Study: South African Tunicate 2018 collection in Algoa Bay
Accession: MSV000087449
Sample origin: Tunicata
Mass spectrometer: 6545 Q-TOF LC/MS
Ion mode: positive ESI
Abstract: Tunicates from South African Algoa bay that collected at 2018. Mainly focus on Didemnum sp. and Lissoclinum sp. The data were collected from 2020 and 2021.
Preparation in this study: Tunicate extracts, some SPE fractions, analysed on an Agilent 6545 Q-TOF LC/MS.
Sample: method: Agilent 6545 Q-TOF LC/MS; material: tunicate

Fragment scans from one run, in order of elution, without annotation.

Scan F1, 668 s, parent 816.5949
185.041(100%)
816.597(85%)
67.016(61%)
298.130(47%)
95.012(46%)
352.277(42%)
405.356(40%)
202.039(40%)
203.058(38%)
113.018(33%)
637.452(32%)
330.115(32%)
404.343(29%)
115.025(23%)
550.375(20%)
798.593(20%)
478.276(17%)
418.255(16%)
390.324(14%)
445.255(13%)
697.268(12%)
474.382(12%)

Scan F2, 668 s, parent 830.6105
830.610(100%)
795.701(5%)
477.369(2%)

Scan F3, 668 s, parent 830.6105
830.607(100%)
461.281(30%)
494.308(30%)
185.040(26%)
202.043(26%)
96.018(22%)
222.142(19%)
402.332(18%)
113.018(18%)
634.428(15%)
97.026(13%)
384.197(13%)
128.042(12%)
135.060(11%)
81.071(11%)
634.498(10%)
813.616(10%)
416.347(9%)
418.354(7%)
495.268(6%)
372.282(3%)
668.555(3%)

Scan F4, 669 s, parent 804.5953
804.593(100%)
480.290(42%)
376.317(36%)
95.009(26%)
185.041(23%)
157.046(21%)
113.021(19%)
390.335(18%)
539.376(14%)
228.083(13%)
415.270(13%)
112.015(12%)
374.304(11%)
504.289(9%)
167.028(8%)
416.205(8%)
503.319(8%)
622.423(7%)
84.017(7%)
644.554(6%)
522.333(6%)
68.046(6%)

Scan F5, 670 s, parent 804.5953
804.595(100%)
391.341(3%)
84.016(2%)
376.317(2%)
476.372(2%)
716.532(2%)
553.387(2%)
642.531(1%)
569.407(1%)
395.326(1%)
494.307(1%)
135.116(1%)
801.455(1%)
422.319(1%)
775.576(1%)
626.514(1%)
390.338(1%)
489.347(1%)
631.089(1%)
113.020(1%)
377.314(1%)

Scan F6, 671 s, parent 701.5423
701.543(100%)
389.276(8%)
390.300(2%)
663.493(1%)
179.045(1%)
586.486(1%)
655.531(1%)

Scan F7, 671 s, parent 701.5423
389.276(100%)
701.544(67%)
390.280(21%)
638.520(4%)
407.286(3%)
391.283(3%)
642.523(2%)
85.099(2%)
390.241(1%)

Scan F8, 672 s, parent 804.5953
804.595(100%)
623.422(3%)
376.318(3%)
377.316(2%)
258.223(2%)
480.287(2%)
504.457(1%)
771.623(1%)
446.357(1%)
714.560(1%)
642.550(1%)
749.511(1%)
625.540(1%)

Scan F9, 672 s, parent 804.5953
95.010(100%)
804.594(100%)
114.027(75%)
494.310(60%)
203.051(58%)
57.034(47%)
167.028(47%)
348.290(39%)
158.049(35%)
624.522(26%)
138.027(25%)
490.282(24%)
391.340(21%)
480.288(20%)
112.011(20%)
390.333(20%)
186.044(19%)
556.343(17%)
582.403(16%)
482.290(16%)
454.232(15%)
624.554(14%)

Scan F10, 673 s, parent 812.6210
812.620(100%)
385.254(2%)

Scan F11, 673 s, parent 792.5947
792.595(100%)
482.310(3%)
356.359(2%)
726.547(2%)
754.556(1%)
758.523(1%)
630.601(1%)
267.263(1%)
775.566(1%)
612.571(1%)
614.559(1%)
632.565(1%)

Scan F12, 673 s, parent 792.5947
792.595(100%)
196.097(8%)
510.301(4%)
131.086(4%)
627.419(3%)
613.526(3%)
257.192(2%)
705.511(2%)
762.606(2%)
612.581(2%)
146.095(2%)
516.337(2%)
464.301(1%)
292.261(1%)
376.319(1%)
175.108(1%)
726.556(1%)
790.082(1%)
777.998(1%)
610.560(1%)
761.386(1%)

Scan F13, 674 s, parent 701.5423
701.544(100%)
389.277(99%)
390.279(34%)
391.285(7%)
55.016(4%)
639.523(4%)
638.509(3%)
670.542(3%)
300.288(3%)
420.331(3%)
264.198(2%)
407.285(2%)
642.551(2%)
153.064(2%)
389.230(2%)
365.229(2%)
349.286(2%)
335.249(2%)
389.361(1%)

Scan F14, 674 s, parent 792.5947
792.595(100%)
602.559(1%)
630.582(1%)
614.585(1%)
705.549(1%)
768.454(1%)
631.560(1%)

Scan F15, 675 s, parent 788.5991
788.599(100%)
629.589(8%)
628.586(7%)
360.339(6%)
395.365(4%)
95.085(4%)
610.558(4%)
255.206(3%)
612.577(3%)
758.592(3%)
454.239(2%)
628.538(2%)
611.563(2%)
356.345(2%)
762.518(2%)
757.605(2%)
261.220(2%)
436.369(1%)
700.474(1%)
273.221(1%)
435.274(1%)
631.123(1%)

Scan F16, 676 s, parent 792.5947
792.595(100%)
612.556(1%)
762.576(1%)
482.309(1%)
187.076(1%)
492.301(1%)

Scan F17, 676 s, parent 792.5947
792.595(100%)
482.308(5%)
664.497(2%)
252.267(2%)
583.251(2%)
489.315(1%)
678.475(1%)
759.583(1%)
612.528(1%)
762.595(1%)
257.191(1%)
767.517(1%)
614.345(1%)
612.593(1%)

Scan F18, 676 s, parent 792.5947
792.595(100%)
376.313(19%)
482.301(11%)
113.020(11%)
85.100(11%)
464.295(9%)
614.529(8%)
80.056(7%)
483.314(7%)
95.011(7%)
266.272(5%)
292.263(4%)
492.279(3%)
609.410(2%)
260.120(2%)
94.067(2%)
404.825(1%)
301.156(1%)
69.068(1%)
613.526(1%)
775.577(1%)

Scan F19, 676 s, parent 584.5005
584.504(100%)
275.233(21%)
386.299(18%)
57.023(3%)

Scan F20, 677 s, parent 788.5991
788.598(100%)
628.583(12%)
610.572(5%)
257.234(3%)
627.548(2%)
771.161(2%)
630.591(2%)
629.567(2%)
613.579(2%)
480.080(2%)
611.588(2%)
626.549(2%)
524.454(1%)
493.443(1%)
534.422(1%)
520.443(1%)
616.870(1%)
628.673(1%)
773.605(1%)

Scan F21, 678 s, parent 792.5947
792.595(100%)
612.589(4%)
268.259(4%)
251.235(3%)
735.492(2%)
734.551(2%)
612.541(2%)
759.583(1%)
368.212(1%)
482.305(1%)
119.085(1%)
376.727(1%)
624.478(1%)

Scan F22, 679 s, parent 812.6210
812.621(100%)
785.508(1%)

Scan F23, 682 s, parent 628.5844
610.576(100%)
592.566(69%)
628.593(67%)
611.578(61%)
254.249(34%)
300.285(27%)
60.044(26%)
400.339(21%)
612.582(19%)
255.211(17%)
90.056(16%)
264.267(14%)
290.266(14%)
291.270(13%)
286.275(12%)
272.259(10%)
593.565(10%)
236.236(9%)
282.283(8%)
265.278(8%)
109.064(7%)
255.255(7%)

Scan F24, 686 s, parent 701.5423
655.535(100%)
656.537(81%)
392.250(48%)
258.178(37%)
683.544(34%)
94.063(34%)
313.212(23%)
275.220(20%)
657.539(14%)
142.157(10%)
391.293(9%)
637.521(7%)
607.516(4%)

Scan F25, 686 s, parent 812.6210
812.620(100%)
812.441(1%)
812.320(1%)
812.497(1%)
812.866(1%)

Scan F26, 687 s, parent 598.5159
598.511(100%)
213.164(30%)
542.845(23%)
53.037(23%)
57.069(18%)
186.137(17%)
218.151(16%)
254.249(10%)
273.239(10%)
292.225(4%)

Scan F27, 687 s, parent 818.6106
818.607(100%)
185.040(16%)
391.332(10%)
113.021(10%)
246.090(9%)
523.341(8%)
657.564(8%)
157.043(8%)
96.018(7%)
461.286(7%)
112.012(6%)
68.047(6%)
494.310(5%)
392.336(5%)
390.327(5%)
491.326(5%)
203.052(5%)
495.310(4%)
314.243(4%)
308.140(4%)
623.430(4%)
334.270(4%)

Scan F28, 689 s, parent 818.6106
818.611(100%)
801.445(1%)
814.938(1%)
776.655(1%)
656.605(1%)

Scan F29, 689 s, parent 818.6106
818.611(100%)
390.336(2%)
638.539(2%)
494.306(2%)
112.046(2%)
96.013(1%)
189.128(1%)
391.334(1%)
639.549(1%)
495.309(1%)
800.591(1%)
95.009(1%)
84.019(1%)
82.038(1%)
392.332(1%)
805.730(1%)
203.051(1%)
552.375(1%)

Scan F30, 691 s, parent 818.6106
818.611(100%)
417.354(1%)
84.016(1%)
494.322(1%)

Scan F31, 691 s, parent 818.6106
818.609(100%)
390.333(37%)
185.041(30%)
83.011(13%)
113.020(13%)
203.052(12%)
494.306(12%)
622.423(12%)
638.541(9%)
623.430(8%)
112.012(8%)
523.301(6%)
65.994(6%)
458.357(6%)
157.045(5%)
460.378(5%)
138.029(5%)
167.032(5%)
522.300(4%)
179.178(4%)
80.021(4%)
95.011(4%)

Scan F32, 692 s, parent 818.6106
818.610(100%)
390.333(41%)
185.042(25%)
494.312(14%)
391.338(13%)
113.020(10%)
96.018(10%)
203.052(8%)
112.010(8%)
495.315(7%)
95.009(6%)
508.322(6%)
522.308(6%)
480.288(5%)
95.084(5%)
298.098(5%)
157.047(5%)
97.028(4%)
360.280(4%)
623.432(4%)
83.008(4%)
657.557(4%)

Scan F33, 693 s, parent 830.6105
830.610(100%)

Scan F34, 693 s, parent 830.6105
830.614(100%)
418.364(58%)
185.041(51%)
95.010(30%)
479.276(26%)
419.371(26%)
97.101(25%)
478.275(23%)
83.009(19%)
113.018(19%)
84.017(16%)
305.138(15%)
164.068(13%)
651.459(12%)
112.014(10%)
404.343(8%)
294.147(6%)
492.295(5%)
576.430(5%)
693.556(5%)
97.024(5%)
650.451(4%)

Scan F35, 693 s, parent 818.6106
818.611(100%)
622.426(1%)
640.477(1%)
800.600(1%)

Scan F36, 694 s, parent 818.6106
818.607(100%)
390.335(31%)
185.047(18%)
84.018(15%)
96.018(14%)
82.039(12%)
113.021(11%)
112.050(11%)
391.340(10%)
83.009(10%)
70.002(9%)
157.045(9%)
93.068(9%)
494.304(9%)
569.383(8%)
203.048(7%)
95.010(7%)
622.432(6%)
376.287(6%)
318.286(6%)
348.324(6%)
657.558(6%)

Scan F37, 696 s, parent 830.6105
830.609(100%)
418.359(4%)
610.585(2%)
185.041(2%)

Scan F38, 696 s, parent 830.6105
830.608(100%)
419.365(30%)
95.009(29%)
418.363(28%)
316.137(27%)
84.017(19%)
445.249(19%)
203.053(17%)
478.280(17%)
474.398(13%)
307.150(11%)
301.222(11%)
185.041(10%)
670.524(9%)
82.039(9%)
126.029(8%)
113.021(6%)
420.365(6%)
479.275(6%)
433.377(4%)
472.407(4%)
813.634(3%)

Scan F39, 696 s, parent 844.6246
844.625(100%)
815.595(6%)
684.626(1%)

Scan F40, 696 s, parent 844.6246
844.627(100%)
572.394(6%)
211.054(6%)
431.374(3%)
801.533(2%)

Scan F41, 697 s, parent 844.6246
416.348(100%)
844.621(87%)
113.020(45%)
112.011(42%)
382.197(36%)
307.152(33%)
494.267(33%)
683.564(32%)
469.384(30%)
495.315(24%)
682.575(23%)
433.348(19%)
431.370(16%)
185.044(16%)
819.596(14%)
159.084(13%)
766.544(11%)
467.278(11%)
81.068(9%)
316.127(7%)
664.563(6%)
402.322(6%)

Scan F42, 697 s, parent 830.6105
830.609(100%)
95.012(5%)
628.585(4%)
632.514(3%)

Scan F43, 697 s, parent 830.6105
830.611(100%)
112.009(8%)
828.848(4%)
156.037(3%)
286.213(3%)
812.592(2%)
693.968(2%)
769.568(1%)
506.373(1%)

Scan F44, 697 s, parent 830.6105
418.365(100%)
830.615(59%)
113.021(54%)
112.014(44%)
202.044(31%)
419.366(30%)
156.019(29%)
329.239(24%)
67.053(24%)
479.275(23%)
478.270(22%)
95.034(21%)
504.401(14%)
487.212(14%)
569.377(12%)
300.108(11%)
185.037(8%)
405.357(7%)
668.564(7%)
316.136(6%)
672.551(6%)
504.584(5%)

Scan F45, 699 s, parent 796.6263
796.626(100%)
356.345(11%)
243.209(10%)
634.569(7%)
453.415(6%)
616.571(6%)
778.623(5%)
554.541(5%)
598.557(3%)
586.553(2%)
96.079(2%)
399.369(2%)
618.572(1%)
600.555(1%)
359.369(1%)
617.207(1%)

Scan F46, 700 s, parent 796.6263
796.627(100%)
121.081(10%)
617.565(9%)
83.085(9%)
515.295(8%)
223.100(4%)
187.146(3%)
421.387(3%)
70.062(3%)
82.063(3%)
278.253(2%)

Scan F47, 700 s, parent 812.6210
812.621(100%)
730.721(19%)
476.306(16%)
298.124(16%)
474.305(13%)
97.063(8%)
282.272(5%)
734.353(4%)

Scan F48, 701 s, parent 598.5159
598.516(100%)
580.501(1%)

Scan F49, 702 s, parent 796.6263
796.626(100%)
261.221(5%)
616.556(4%)
617.562(3%)
587.352(1%)
779.646(1%)

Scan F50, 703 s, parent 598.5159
598.516(100%)
289.099(13%)
95.032(6%)
138.052(4%)
289.233(2%)
165.911(2%)
236.199(1%)

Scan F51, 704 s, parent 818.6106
818.610(100%)
96.017(1%)
508.285(1%)
642.575(1%)

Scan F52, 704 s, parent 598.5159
598.516(100%)
580.494(1%)

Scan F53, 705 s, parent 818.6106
818.610(100%)
194.088(1%)
658.603(1%)

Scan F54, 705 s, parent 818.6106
818.611(100%)
404.350(21%)
113.021(18%)
185.041(18%)
405.352(13%)
480.296(11%)
203.051(8%)
97.020(7%)
126.028(7%)
111.028(6%)
481.289(6%)
452.222(6%)
112.013(5%)
108.018(5%)
82.039(5%)
159.990(5%)
390.335(5%)
636.438(5%)
168.101(5%)
202.048(4%)
815.932(4%)
84.017(4%)

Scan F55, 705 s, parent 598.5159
598.515(100%)
139.059(23%)
332.294(18%)
402.328(17%)
138.052(15%)
223.117(14%)
204.135(4%)

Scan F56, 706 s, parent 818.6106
818.610(100%)
404.353(2%)
112.012(2%)
328.219(1%)

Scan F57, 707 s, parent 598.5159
598.517(100%)
231.205(39%)
262.253(39%)
402.334(32%)
95.084(19%)

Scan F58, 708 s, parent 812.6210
812.618(100%)
424.202(3%)
733.325(2%)
615.542(2%)
632.431(2%)
729.311(2%)
654.602(1%)

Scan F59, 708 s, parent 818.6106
818.612(100%)
732.573(1%)
404.351(1%)
609.398(1%)
802.645(1%)
660.614(1%)

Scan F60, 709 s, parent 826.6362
826.638(100%)
754.576(3%)
611.351(2%)
259.249(2%)
461.362(1%)
794.611(1%)
290.213(1%)
757.259(1%)

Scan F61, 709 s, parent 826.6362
826.633(100%)
432.221(3%)
646.573(3%)
544.335(3%)
668.574(2%)
714.570(2%)
421.701(2%)
513.262(2%)
307.172(2%)
520.250(1%)
635.500(1%)
793.556(1%)
780.510(1%)

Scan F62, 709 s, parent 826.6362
826.637(100%)
307.259(13%)
591.469(9%)
114.029(7%)
502.332(6%)
514.397(5%)
808.612(5%)
784.610(5%)
418.368(3%)
810.629(3%)
809.619(2%)
503.335(2%)
504.297(2%)
477.322(1%)
748.782(1%)

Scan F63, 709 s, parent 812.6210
812.619(100%)
480.389(6%)
385.245(2%)
475.191(2%)
654.596(2%)
544.312(2%)
